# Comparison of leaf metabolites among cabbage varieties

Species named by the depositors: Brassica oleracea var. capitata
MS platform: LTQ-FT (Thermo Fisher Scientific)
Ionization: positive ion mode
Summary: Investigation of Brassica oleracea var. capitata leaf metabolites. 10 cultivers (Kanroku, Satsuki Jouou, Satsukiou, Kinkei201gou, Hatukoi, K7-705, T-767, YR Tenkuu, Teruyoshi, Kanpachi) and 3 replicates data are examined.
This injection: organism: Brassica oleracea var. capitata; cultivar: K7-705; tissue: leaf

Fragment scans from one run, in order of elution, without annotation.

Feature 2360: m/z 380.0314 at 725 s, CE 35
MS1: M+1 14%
[
(311.9600 999)
(310.9818 51)
(249.0500 53)
]

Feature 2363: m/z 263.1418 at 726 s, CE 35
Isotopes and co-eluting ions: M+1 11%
[
(132.1152 999)
(86.0936 78)
]

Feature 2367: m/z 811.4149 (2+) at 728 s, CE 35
[
(1222.6052 87)
(1221.6143 81)
(1166.5166 52)
(1165.5654 176)
(1164.4697 190)
(1066.5190 52)
(1065.4867 97)
(994.4314 57)
(801.7131 70)
(793.6332 112)
(788.5427 214)
(787.8005 101)
(737.9102 47)
(736.9927 999)
(736.3137 665)
(728.0909 63)
(723.4730 53)
(722.6300 170)
(680.9894 135)
(680.0761 634)
(666.5493 113)
(665.7902 73)
]

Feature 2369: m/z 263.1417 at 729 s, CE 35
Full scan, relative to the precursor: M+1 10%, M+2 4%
[
(132.0991 999)
(86.1673 88)
]

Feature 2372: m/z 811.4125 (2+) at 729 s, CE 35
[
(1222.6144 51)
(1221.5883 76)
(1165.5549 115)
(1164.5063 158)
(1066.5198 46)
(1065.5294 72)
(801.6939 51)
(794.0490 47)
(793.1212 75)
(788.1615 161)
(737.4478 217)
(736.6191 999)
(728.0606 46)
(723.1340 74)
(722.4201 88)
(680.4707 301)
(679.7856 263)
(666.0725 137)
]

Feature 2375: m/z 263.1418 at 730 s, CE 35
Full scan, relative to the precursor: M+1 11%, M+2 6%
[
(132.0939 999)
(86.1358 83)
]

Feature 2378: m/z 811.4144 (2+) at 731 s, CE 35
[
(1222.5222 57)
(1221.5669 58)
(1165.6028 122)
(1164.5314 135)
(1066.4619 61)
(1065.4918 60)
(794.1179 47)
(793.3649 79)
(788.9731 50)
(788.1891 132)
(737.4489 190)
(736.6497 999)
(727.9537 66)
(722.7698 134)
(680.9293 76)
(680.1157 477)
(666.5511 67)
(665.7565 68)
]

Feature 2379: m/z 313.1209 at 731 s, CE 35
[
(182.0668 999)
]

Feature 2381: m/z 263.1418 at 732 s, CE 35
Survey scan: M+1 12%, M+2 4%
[
(132.1083 999)
(86.2054 73)
]

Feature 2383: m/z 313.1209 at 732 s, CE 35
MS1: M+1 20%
[
(182.0708 999)
]

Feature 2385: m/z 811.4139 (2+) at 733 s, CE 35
[
(1222.5890 80)
(1166.5907 46)
(1165.4955 140)
(1164.5569 106)
(1066.4926 70)
(1065.4099 42)
(802.0538 70)
(793.6573 108)
(788.5343 193)
(737.6339 191)
(736.7735 999)
(723.0532 102)
(681.0146 113)
(680.1513 456)
(666.1640 128)
]

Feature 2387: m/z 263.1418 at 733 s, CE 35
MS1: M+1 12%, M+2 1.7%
[
(132.0785 999)
(86.1699 76)
]

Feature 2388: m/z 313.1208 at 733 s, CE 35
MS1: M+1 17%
[
(182.0492 999)
]

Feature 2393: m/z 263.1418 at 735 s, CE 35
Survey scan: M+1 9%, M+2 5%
[
(132.1101 999)
(86.1585 49)
]

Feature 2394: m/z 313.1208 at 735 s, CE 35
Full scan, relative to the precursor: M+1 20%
[
(182.1164 999)
]

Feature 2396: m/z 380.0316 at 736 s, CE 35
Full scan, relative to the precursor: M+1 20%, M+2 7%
[
(311.9483 999)
]

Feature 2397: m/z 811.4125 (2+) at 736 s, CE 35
[
(1222.6306 49)
(1221.5320 62)
(1166.5615 45)
(1165.5522 108)
(1164.5256 142)
(1066.4862 42)
(1065.4646 62)
(994.3925 44)
(801.6701 52)
(793.1218 56)
(788.9981 41)
(788.1031 192)
(737.4750 200)
(736.5989 999)
(727.7578 44)
(722.7086 113)
(681.0007 88)
(680.0927 409)
(666.5879 70)
(665.8587 69)
]

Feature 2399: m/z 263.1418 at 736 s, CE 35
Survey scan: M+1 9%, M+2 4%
[
(132.1287 999)
(86.2095 64)
]

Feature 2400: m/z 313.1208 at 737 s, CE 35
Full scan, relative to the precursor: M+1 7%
[
(182.0576 999)
]

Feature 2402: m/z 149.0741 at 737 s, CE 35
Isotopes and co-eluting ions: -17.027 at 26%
[
(133.1885 47)
(132.0613 999)
]

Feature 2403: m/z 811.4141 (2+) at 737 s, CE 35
[
(1222.5581 46)
(1221.5613 48)
(1166.6589 43)
(1165.5901 132)
(1164.4934 158)
(1066.5746 50)
(1065.5288 78)
(793.6119 85)
(788.1837 187)
(737.4080 204)
(736.6459 999)
(727.6790 44)
(722.6589 129)
(680.9318 112)
(680.1058 492)
(666.9833 41)
(666.0934 133)
]

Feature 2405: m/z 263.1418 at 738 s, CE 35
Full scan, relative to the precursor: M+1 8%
[
(132.1115 999)
(86.1838 66)
]

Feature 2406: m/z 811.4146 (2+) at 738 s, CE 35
[
(1222.4966 48)
(1221.5513 59)
(1165.5303 112)
(1164.5183 137)
(1066.4785 43)
(1065.4855 80)
(801.6669 50)
(793.9910 45)
(793.1265 64)
(788.9528 42)
(788.1381 163)
(737.4651 200)
(736.6136 999)
(727.7331 41)
(722.9835 73)
(722.2671 53)
(680.4714 301)
(679.8270 223)
(666.1198 102)
]

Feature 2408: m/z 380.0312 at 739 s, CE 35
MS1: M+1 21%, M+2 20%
[
(311.9280 999)
]

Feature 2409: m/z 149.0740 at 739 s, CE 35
[
(133.0807 841)
(132.0256 999)
]

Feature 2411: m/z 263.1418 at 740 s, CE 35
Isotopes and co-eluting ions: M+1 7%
[
(132.1041 999)
(86.1435 75)
]

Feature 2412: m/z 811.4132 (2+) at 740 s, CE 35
[
(1222.5873 60)
(1221.5691 49)
(1165.5541 116)
(1164.5031 157)
(1066.4384 47)
(1065.4763 51)
(801.7974 56)
(794.0768 43)
(793.2537 71)
(788.1317 184)
(737.3794 152)
(736.5695 999)
(722.6240 116)
(680.9782 93)
(680.0865 463)
(666.0934 103)
]

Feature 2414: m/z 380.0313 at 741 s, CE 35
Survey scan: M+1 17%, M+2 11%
[
(311.9048 999)
]

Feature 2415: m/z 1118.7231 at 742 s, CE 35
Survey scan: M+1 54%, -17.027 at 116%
[
(683.2187 999)
]

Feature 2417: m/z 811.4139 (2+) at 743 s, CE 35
[
(1222.5677 95)
(1221.5673 57)
(1165.5505 177)
(1164.4993 111)
(1066.4531 76)
(1065.5098 53)
(802.0440 44)
(794.0549 57)
(793.2977 59)
(788.3337 234)
(737.4771 321)
(736.7459 999)
(728.1099 53)
(723.5201 43)
(722.6733 118)
(681.4315 47)
(680.4728 532)
(679.7825 136)
(666.8690 51)
(666.1728 140)
]
